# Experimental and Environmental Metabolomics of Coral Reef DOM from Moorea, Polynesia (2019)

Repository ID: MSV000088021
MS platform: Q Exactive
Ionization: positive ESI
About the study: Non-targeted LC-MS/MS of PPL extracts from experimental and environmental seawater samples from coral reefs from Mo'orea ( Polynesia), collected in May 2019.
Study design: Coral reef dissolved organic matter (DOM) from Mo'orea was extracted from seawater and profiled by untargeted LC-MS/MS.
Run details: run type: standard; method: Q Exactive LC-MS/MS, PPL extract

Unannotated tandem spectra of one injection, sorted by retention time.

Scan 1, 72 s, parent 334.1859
Tall [above 50% of base peak]	160.0971
Short [below 10%]	302.1230

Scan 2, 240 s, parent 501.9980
Tall [above 50% of base peak]	83.0494 / 111.0443 / 161.0600 / 179.0706 / 95.0493 / 133.0649 / 449.1454 / 135.0808 / 467.1587 / 162.0636

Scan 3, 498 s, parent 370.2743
Tall [above 50% of base peak]	370.2743
Medium [10-50%]	341.2479 / 148.1120
Short [below 10%]	145.1011 / 335.1856 / 159.1170 / 119.0856 / 185.1326 / 321.1330 / 309.2218

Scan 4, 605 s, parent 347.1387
Tall [above 50% of base peak]	95.0856 / 107.0856 / 109.1013 / 297.1855 / 315.1594 / 119.0857 / 315.1959 / 145.1013 / 121.1013 / 329.2117
